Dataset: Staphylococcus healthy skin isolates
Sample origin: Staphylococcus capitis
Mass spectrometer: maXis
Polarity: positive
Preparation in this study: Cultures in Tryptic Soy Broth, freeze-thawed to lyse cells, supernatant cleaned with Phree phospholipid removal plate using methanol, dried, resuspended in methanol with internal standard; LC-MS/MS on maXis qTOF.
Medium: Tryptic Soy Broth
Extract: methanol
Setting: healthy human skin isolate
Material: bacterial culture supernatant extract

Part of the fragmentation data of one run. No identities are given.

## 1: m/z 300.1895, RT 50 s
m/z,интенсивность
300.189,999
183.146,570
211.142,508
201.122,261
185.162,110
213.158,104
203.135,86
184.153,83
173.127,82
136.063,67
86.097,54
202.129,45
244.162,40
212.141,34
175.118,32
86.082,32
265.157,31
281.092,31
244.131,27
196.054,27
183.100,25
185.097,24
209.090,23
129.101,22
256.159,22
191.078,22
253.135,22
173.093,22

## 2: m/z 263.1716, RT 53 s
m/z,интенсивность
157.134,999
185.128,563
244.167,489
227.116,389
110.069,270
158.137,151
247.109,147
244.137,129
86.098,126
147.112,122
129.102,119
169.061,106
219.111,102
245.168,86
186.129,79
254.150,76
226.154,67
167.121,59
234.120,51
126.056,43
207.111,43
209.128,43
213.126,42
213.111,40
120.088,37
209.104,36
84.043,36
228.114,33

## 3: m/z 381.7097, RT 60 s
m/z,интенсивность
136.075,999
215.137,484
381.708,383
292.126,357
240.135,345
181.096,331
129.103,284
239.150,270
380.189,196
270.140,115
343.228,109
147.045,100
275.100,98
239.119,97
91.057,95
277.152,93
207.109,92
202.087,84
257.162,76
110.072,73
156.077,73
137.081,73
119.049,64
197.131,63
351.164,62
240.086,62
101.070,60
173.095,58

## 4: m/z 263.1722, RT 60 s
m/z,интенсивность
157.132,999
185.128,782
244.164,740
245.168,137
188.070,120
86.095,115
129.104,111
227.113,106
209.130,81
244.129,73
147.114,72
98.062,66
226.150,61
130.050,60
110.069,59
157.062,55
96.044,54
205.094,54
120.079,51
158.129,42
209.096,42
126.058,41
84.083,40
209.069,39
195.119,37
212.140,36
213.106,35
167.058,34

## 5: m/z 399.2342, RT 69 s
m/z,интенсивность
399.234,999
188.070,191
197.127,148
205.093,127
158.092,106
175.118,57
116.072,43
148.061,31
225.123,25
230.121,21
185.094,20
198.110,17
189.071,17
159.091,17
173.087,17
332.148,17
346.138,16
225.082,16
115.083,16
196.090,16
311.213,16
239.138,15
382.172,14
147.069,14
271.183,14
382.207,14
357.191,14
235.094,14

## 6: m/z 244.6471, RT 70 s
m/z,интенсивность
226.155,999
120.081,950
129.100,944
98.062,874
104.052,755
147.112,575
84.083,532
169.094,510
217.131,494
199.183,402
227.147,396
86.101,369
173.082,358
211.153,358
229.116,358
198.106,353
115.043,347
199.127,347
215.117,347
199.092,342
144.085,326
183.140,326
120.054,320
135.047,320
121.078,315
157.108,310
170.093,304
116.074,288

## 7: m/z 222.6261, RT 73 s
m/z,интенсивность
130.051,999
173.129,709
201.122,374
213.155,371
88.036,336
174.135,241
206.060,200
84.040,184
189.140,184
195.149,184
214.148,181
185.162,171
215.164,162
131.051,160
173.100,157
174.998,154
98.027,152
151.039,141
118.089,130
168.067,130
112.089,127
147.107,127
86.097,125
221.057,125
184.105,119
115.050,103
202.120,103
213.085,92

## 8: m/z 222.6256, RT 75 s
m/z,интенсивность
130.047,999
173.124,746
213.161,592
213.085,492
201.121,471
207.153,357
185.162,303
161.111,268
205.086,268
127.087,218
209.131,207
115.078,203
129.101,203
110.072,196
211.089,178
84.040,171
99.007,171
103.058,171
185.090,164
105.070,161
178.106,161
176.083,146
169.130,132
129.061,125
174.134,125
130.012,118
166.118,118
214.084,118

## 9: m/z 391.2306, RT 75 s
m/z,интенсивность
391.232,999
244.166,476
309.174,148
245.138,140
357.201,125
375.209,118
372.165,112
389.192,112
203.083,109
274.116,103
389.243,98
187.109,95
241.108,84
205.097,81
213.162,79
219.138,75
116.073,73
211.108,73
170.121,72
245.167,66
373.178,63
203.141,60
147.116,60
284.153,58
212.108,58
209.129,56
188.110,56
149.022,54

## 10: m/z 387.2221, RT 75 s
m/z,интенсивность
187.107,999
387.217,882
203.102,853
385.214,393
173.128,315
272.167,278
274.123,212
201.114,194
173.091,174
268.163,170
215.133,163
217.115,142
203.132,131
183.156,126
369.200,126
116.073,121
385.163,121
326.179,115
147.075,109
127.092,103
177.091,99
155.081,96
260.130,94
241.083,92
252.096,92
86.097,91
159.111,89
215.103,88

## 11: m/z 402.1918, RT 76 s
m/z,интенсивность
148.059,999
400.236,961
332.141,801
235.092,617
203.105,450
173.096,378
314.131,307
356.145,296
130.048,291
258.133,283
188.076,280
189.074,275
402.194,252
205.096,242
201.074,241
393.192,220
286.163,219
230.114,215
255.141,209
219.105,206
217.059,197
236.060,181
149.064,173
187.102,168
240.134,162
285.159,162
102.058,160
272.158,151

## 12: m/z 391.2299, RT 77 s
m/z,интенсивность
391.232,999
244.165,347
309.181,253
230.140,190
116.073,138
246.125,136
217.136,131
375.217,128
187.105,121
389.236,121
231.173,120
263.140,114
130.089,112
242.094,112
357.194,112
203.080,104
226.159,96
389.195,95
101.073,94
274.126,93
132.101,89
241.083,88
243.136,86
215.113,79
212.131,78
339.192,78
355.191,76
167.071,75

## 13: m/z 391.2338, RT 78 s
m/z,интенсивность
391.232,999
244.161,586
309.170,237
357.199,161
245.155,134
230.134,128
389.204,122
389.186,120
375.209,108
231.098,106
245.137,100
187.105,98
226.153,98
132.102,97
201.123,92
229.120,88
101.108,87
355.161,86
147.073,85
358.199,78
372.208,78
217.136,75
99.041,64
104.052,63
339.203,62
198.097,61
241.085,59
246.130,59

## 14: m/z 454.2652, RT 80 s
m/z,интенсивность
244.127,999
215.137,799
454.259,599
228.133,283
180.075,256
211.105,197
323.143,168
244.095,167
229.119,152
147.075,135
245.130,118
230.114,109
436.239,108
212.108,101
307.145,98
227.108,94
452.196,92
183.097,87
236.140,86
266.122,79
338.136,79
217.115,78
337.182,77
146.084,74
210.097,72
261.098,71
325.168,70
279.143,68

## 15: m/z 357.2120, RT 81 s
m/z,интенсивность
357.212,999
242.147,638
116.068,223
268.161,207
226.120,180
155.082,135
164.090,134
212.144,130
133.060,128
173.090,128
243.157,125
148.063,119
127.089,103
227.170,99
132.094,89
185.133,87
181.095,84
217.130,82
129.099,81
147.069,80
214.155,78
225.122,78
211.144,77
131.114,76
238.114,76
268.077,73
165.092,71
229.104,71

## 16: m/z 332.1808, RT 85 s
m/z,интенсивность
332.184,999
330.197,944
86.095,764
314.166,660
215.131,622
217.119,600
243.136,559
201.083,546
227.173,431
199.174,420
215.107,371
173.091,352
102.059,336
218.121,303
110.069,298
188.138,251
233.107,240
187.143,237
235.149,232
313.146,232
192.075,229
201.123,221
314.204,221
183.151,213
244.124,207
169.096,205
171.150,205
199.117,199

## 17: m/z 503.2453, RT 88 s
m/z,интенсивность
503.245,999
187.106,608
244.130,488
243.108,480
372.148,289
486.222,214
226.082,192
132.073,190
373.157,190
316.148,180
501.275,168
500.273,155
344.153,148
229.127,142
344.186,135
500.222,134
241.079,133
485.227,131
226.058,128
244.098,121
301.150,117
215.098,116
245.139,116
226.113,115
198.086,112
355.122,112
217.117,110
290.142,108

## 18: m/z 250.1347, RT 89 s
m/z,интенсивность
120.080,999
156.077,441
121.084,226
219.147,218
235.099,154
247.138,113
102.051,112
227.165,112
197.128,110
207.155,103
115.090,92
129.100,86
183.143,85
159.095,73
110.077,67
132.103,67
226.152,67
234.113,67
192.071,65
228.176,64
207.119,63
179.123,60
195.109,59
228.127,59
187.088,56
236.104,56
186.170,55
244.162,55

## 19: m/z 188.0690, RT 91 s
m/z,интенсивность
188.067,999
146.063,242
170.064,167
144.055,101
147.054,73
142.086,70
116.064,67
114.061,49
171.994,40
86.095,16

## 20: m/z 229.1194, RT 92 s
m/z,интенсивность
183.104,999
118.079,339
116.065,249
211.092,222
86.097,102
211.067,65
184.113,56
141.096,42
184.084,37
212.100,34
138.093,31
213.062,26
112.074,26
138.076,25
169.083,24
181.092,23
213.086,22
158.119,21
155.111,20

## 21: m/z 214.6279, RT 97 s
m/z,интенсивность
130.047,999
157.132,498
185.127,444
115.086,275
147.076,187
84.042,182
166.121,157
186.134,98
213.127,97
183.141,96
199.098,89
102.047,67
110.085,67
169.100,66
152.112,64
201.065,62
130.006,61
198.120,57
86.101,56
157.077,56
103.052,55
129.039,55
131.068,54
211.146,53
166.061,51
192.129,50
168.099,45
142.088,43

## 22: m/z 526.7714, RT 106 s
m/z,интенсивность
341.218,999
244.129,687
203.101,437
244.163,353
286.175,331
414.236,321
526.774,258
318.134,207
251.153,190
242.148,186
223.156,176
525.235,170
230.114,168
110.071,168
342.214,148
226.156,144
333.182,129
512.266,128
244.098,126
327.167,124
524.272,117
235.123,102
212.102,95
209.097,94
524.218,93
414.190,91
240.129,90
361.199,90

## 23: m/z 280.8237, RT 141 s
m/z,интенсивность
120.082,999
204.133,395
201.088,243
129.099,239
272.121,213
84.080,185
187.104,175
244.126,140
121.085,131
186.122,121
229.103,113
90.044,108
183.142,105
131.092,94
130.084,86
127.086,83
254.116,75
170.101,68
188.110,67
104.052,65
172.143,64
101.111,62
105.066,61
242.120,61
167.145,60
131.048,58
215.101,57
226.118,54

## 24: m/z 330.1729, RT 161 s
m/z,интенсивность
245.113,999
217.133,413
171.112,289
268.166,239
148.060,220
227.103,191
143.118,184
246.116,142
102.055,135
116.072,90
120.080,80
218.137,73
316.166,72
169.097,62
269.169,48
273.157,47
130.050,45
172.115,45
141.100,40
225.097,38
149.065,30
228.104,29
197.128,26
247.110,25
288.168,25
197.105,23
115.089,23
169.129,21

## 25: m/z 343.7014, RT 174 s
m/z,интенсивность
229.156,999
116.071,505
253.088,187
230.155,130
164.079,113
197.105,113
169.106,95
225.104,87
214.132,85
213.084,84
179.093,78
251.150,70
140.077,69
230.111,61
142.122,59
183.153,56
213.115,56
304.144,53
173.087,51
227.104,51
192.147,49
272.152,46
299.153,45
181.110,44
336.199,44
211.141,43
127.090,41
256.089,40

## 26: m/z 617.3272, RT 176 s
m/z,интенсивность
617.326,999
183.147,517
316.184,485
211.142,333
293.158,210
341.182,185
284.135,184
244.127,138
155.082,124
326.208,119
245.131,116
417.211,107
302.145,103
263.140,94
342.180,93
317.187,91
274.151,88
265.160,85
229.148,78
615.342,75
217.127,71
215.136,69
328.220,66
371.203,62
259.082,58
614.325,54
463.251,52
219.127,51

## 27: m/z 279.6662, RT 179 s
m/z,интенсивность
120.080,999
166.086,567
199.143,441
171.147,421
263.139,146
169.136,140
167.088,130
182.115,126
183.127,107
121.085,99
197.129,98
167.122,94
172.152,94
199.111,69
200.149,48
86.098,44
195.112,40
103.052,37
201.113,32
180.100,25
126.057,23
235.109,21
278.125,20

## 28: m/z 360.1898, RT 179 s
m/z,интенсивность
360.191,999
263.139,804
231.112,228
120.082,210
147.072,203
341.178,184
203.118,160
245.128,134
251.121,126
264.138,125
116.070,123
205.119,107
244.127,104
257.093,91
195.107,85
226.116,75
86.099,74
98.066,66
128.071,66
246.133,65
213.162,62
224.111,62
106.050,61
249.120,61
149.064,59
328.176,56
148.057,54
281.098,52

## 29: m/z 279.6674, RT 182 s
m/z,интенсивность
120.079,999
199.141,438
166.086,294
171.152,267
197.131,149
167.120,126
200.145,120
231.109,120
263.129,116
93.065,110
149.020,108
198.129,108
103.055,102
104.051,102
234.113,100
263.092,86
120.041,84
195.112,84
207.088,81
214.091,81
232.139,81
144.054,79
217.128,79
201.124,78
228.130,78
182.120,76
182.075,74
213.166,73

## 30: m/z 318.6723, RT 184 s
m/z,интенсивность
116.071,999
233.127,356
261.157,221
261.124,207
233.164,159
136.077,152
120.080,110
117.075,89
234.167,73
234.129,37
262.164,29
262.141,29
262.125,26
279.132,25
183.142,22
137.078,21
119.047,21

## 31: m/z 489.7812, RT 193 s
m/z,интенсивность
326.207,999
229.153,414
173.128,217
340.158,202
226.118,191
327.208,173
453.245,140
201.122,117
341.159,63
425.248,63
116.071,58
243.105,45
198.125,40
230.154,39
263.134,39
183.146,38
227.120,32
408.220,26
205.100,26
178.094,25
195.106,25
312.156,24
86.085,23
228.131,20

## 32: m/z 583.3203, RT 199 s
m/z,интенсивность
230.112,999
116.071,987
229.156,399
410.198,386
245.122,325
337.218,236
326.204,231
217.122,201
578.286,200
203.106,182
219.131,173
288.123,161
221.144,156
110.071,154
279.099,152
334.175,148
231.094,145
186.124,142
211.139,142
337.174,140
313.145,137
581.334,137
244.124,131
263.138,119
197.126,114
467.225,113
214.119,112
376.202,108

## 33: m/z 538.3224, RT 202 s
m/z,интенсивность
215.137,999
229.153,410
328.219,213
538.329,212
326.204,174
216.137,145
183.151,136
244.133,131
197.134,121
251.121,121
217.138,120
213.158,115
200.138,112
86.092,109
201.126,107
245.123,102
536.244,99
212.103,91
169.134,85
263.132,85
281.110,83
203.103,82
231.168,78
520.217,71
116.072,70
183.077,70
325.212,70
284.116,68

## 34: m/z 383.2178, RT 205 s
m/z,интенсивность
116.070,999
255.161,190
299.142,162
215.137,143
244.131,81
182.083,78
229.150,73
368.243,72
230.160,71
185.156,70
183.152,68
326.215,68
183.115,67
254.148,64
117.076,56
142.102,53
138.104,52
309.151,52
295.178,51
277.167,50
323.161,50
213.166,48
239.132,48
176.049,45
192.070,45
277.138,45
256.100,45
184.057,44

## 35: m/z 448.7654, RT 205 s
m/z,интенсивность
116.072,999
250.122,844
171.150,808
205.094,680
284.123,601
148.056,581
342.183,545
244.132,539
222.123,477
86.099,470
245.128,460
104.053,450
228.102,424
229.153,398
223.131,394
180.105,388
227.100,371
155.082,352
212.101,322
299.179,302
269.091,292
199.143,289
313.202,286
151.050,279
130.054,276
136.069,266
329.164,260
105.065,246

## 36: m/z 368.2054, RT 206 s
m/z,интенсивность
116.071,999
213.159,220
120.081,216
217.133,211
185.163,155
245.128,135
229.153,107
117.074,80
136.077,75
261.120,58
263.140,45
86.096,45
211.143,33
360.192,33
230.155,32
152.082,31
218.138,30
121.082,24
358.209,24
214.165,23
233.126,22
186.166,21

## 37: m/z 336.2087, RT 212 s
m/z,интенсивность
132.102,999
120.080,921
171.149,799
195.113,500
199.140,460
217.134,353
314.181,235
167.117,230
197.128,227
294.183,218
169.136,196
86.098,186
245.129,164
296.199,163
98.060,147
121.084,144
279.168,136
126.053,136
200.143,120
280.175,107
315.181,85
212.142,83
266.188,71
168.123,51
218.134,51
196.115,51
86.073,50
297.204,49

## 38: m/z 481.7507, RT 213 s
m/z,интенсивность
120.081,999
223.107,964
227.102,264
217.133,264
326.170,260
171.111,247
245.127,200
121.086,106
199.101,105
224.110,103
229.151,77
471.226,76
268.163,71
415.234,60
143.114,59
228.104,57
298.167,52
229.119,51
116.068,50
244.127,48
387.236,46
103.054,44
247.141,44
121.064,43
473.231,39
425.239,38
316.159,36
228.134,36

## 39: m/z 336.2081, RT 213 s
m/z,интенсивность
120.081,999
171.149,659
132.101,527
199.143,322
195.114,307
86.096,243
296.196,201
130.066,186
245.126,163
217.135,155
279.163,133
294.179,130
314.183,126
212.138,117
263.142,108
167.121,92
126.048,85
218.136,83
132.077,81
297.198,76
169.125,74
121.086,68
197.128,55
171.113,53
91.062,51
172.150,50
246.139,48
233.160,46

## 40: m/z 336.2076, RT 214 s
m/z,интенсивность
132.101,999
120.081,892
171.151,580
199.143,553
195.113,349
314.182,346
217.134,337
197.128,273
126.053,253
263.133,218
86.093,201
296.196,187
279.163,149
294.181,145
245.131,144
200.144,122
167.108,120
121.087,108
196.113,103
172.141,102
133.107,92
212.149,73
268.194,57
244.110,56
87.099,55
217.083,54
208.009,52
220.132,51

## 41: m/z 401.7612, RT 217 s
m/z,интенсивность
229.154,999
251.148,288
364.233,183
230.155,136
116.070,110
376.191,95
223.153,65
234.120,51
166.058,50
365.239,47
110.073,44
183.145,44
252.153,43
324.231,43
249.093,28
86.096,24
362.184,23

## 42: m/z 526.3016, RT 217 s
m/z,интенсивность
526.301,999
215.139,250
227.155,215
395.230,206
312.168,196
413.217,138
229.149,127
171.088,122
116.072,106
181.097,82
230.163,80
392.666,75
264.134,74
284.175,72
228.150,63
255.130,62
296.138,60
236.131,59
169.075,59
172.092,57
158.084,53
158.055,49
524.302,49
407.172,46
199.112,45
216.141,44
199.089,44
166.068,43

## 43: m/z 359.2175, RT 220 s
m/z,интенсивность
229.154,999
166.060,394
279.145,325
133.059,229
230.159,220
233.141,214
116.071,187
251.149,109
239.172,101
251.122,99
117.081,96
261.133,90
262.144,88
273.174,85
218.125,77
240.104,72
147.067,65
167.057,65
293.089,65
331.164,65
223.157,64
282.126,63
297.106,63
284.168,61
327.126,60
297.012,59
164.063,58
192.148,58

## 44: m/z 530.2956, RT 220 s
m/z,интенсивность
229.154,999
530.296,545
120.081,215
230.152,180
376.219,141
227.104,132
283.107,130
116.067,125
245.104,124
215.136,121
302.156,113
528.335,107
223.105,98
217.125,92
244.099,92
285.128,75
244.127,72
255.083,72
213.126,72
155.088,68
212.107,65
383.220,65
273.136,64
263.141,63
527.313,61
283.163,59
398.169,59
255.115,56

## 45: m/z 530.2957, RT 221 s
m/z,интенсивность
229.155,999
530.293,587
244.127,205
284.135,160
217.134,117
195.107,114
213.166,107
302.151,107
186.126,103
230.163,98
120.079,93
274.152,91
325.187,83
245.090,77
311.240,71
380.156,71
183.151,65
376.211,64
215.146,63
155.081,62
448.755,62
316.695,61
400.180,59
226.107,58
84.083,53
437.198,52
276.176,51
360.188,51

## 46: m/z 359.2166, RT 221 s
m/z,интенсивность
229.156,999
251.126,579
279.137,438
133.060,411
116.070,398
166.062,367
278.075,314
277.127,292
357.136,292
144.041,279
227.139,279
86.099,274
217.132,274
255.149,270
290.156,265
252.130,256
212.153,248
222.073,248
212.077,239
141.054,230
195.011,230
251.086,230
198.150,225
233.139,225
287.184,225
306.223,225
201.102,212
234.106,212

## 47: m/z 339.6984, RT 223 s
m/z,интенсивность
212.117,999
116.071,757
325.199,258
185.106,100
213.122,93
326.195,74
155.084,64
168.078,64
183.098,64
117.069,60
308.168,57
325.153,53
280.174,50
223.092,47
257.133,46
293.166,44
223.077,41
195.085,41
229.144,40
284.137,40
222.098,38
223.145,37
290.112,36
333.123,36
105.031,36
162.107,36
337.160,36
212.079,34

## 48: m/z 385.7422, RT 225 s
m/z,интенсивность
132.102,999
120.081,740
199.142,634
342.179,597
171.150,410
279.171,323
86.100,295
298.212,265
296.197,205
197.124,193
212.137,165
121.084,163
229.151,144
195.109,124
172.150,120
314.183,117
343.175,107
299.209,96
167.117,91
280.197,90
376.220,89
294.182,86
169.133,83
280.165,82
217.127,81
252.208,71
378.227,64
384.169,62

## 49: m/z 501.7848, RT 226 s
m/z,интенсивность
229.152,999
383.225,290
120.078,194
116.072,164
399.198,164
213.160,162
185.167,159
230.156,154
215.136,140
261.122,114
197.125,112
226.115,107
199.180,106
244.125,106
226.096,98
223.154,97
136.076,95
206.100,91
306.206,87
308.083,86
324.229,86
384.221,86
121.082,83
408.207,82
107.062,80
255.168,79
340.133,75
272.161,74

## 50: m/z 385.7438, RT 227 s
m/z,интенсивность
120.081,999
132.103,892
199.140,651
342.177,620
197.130,516
172.132,431
171.146,330
185.069,315
215.133,309
343.178,269
280.179,266
169.131,232
213.161,229
155.074,226
338.140,226
195.103,220
298.212,211
311.220,208
296.120,205
367.229,202
86.097,199
244.149,199
279.177,199
116.074,195
267.134,192
133.103,180
187.105,177
174.126,174

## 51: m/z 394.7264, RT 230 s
m/z,интенсивность
223.143,999
229.151,449
279.136,320
269.151,250
116.070,235
217.131,204
284.125,202
199.080,169
198.115,161
362.239,161
175.087,159
211.139,154
281.222,151
182.113,141
224.140,141
234.117,141
348.185,139
316.154,136
197.127,134
194.102,131
212.097,129
369.197,129
178.130,126
180.072,126
329.680,126
219.150,124
224.116,124
251.064,121
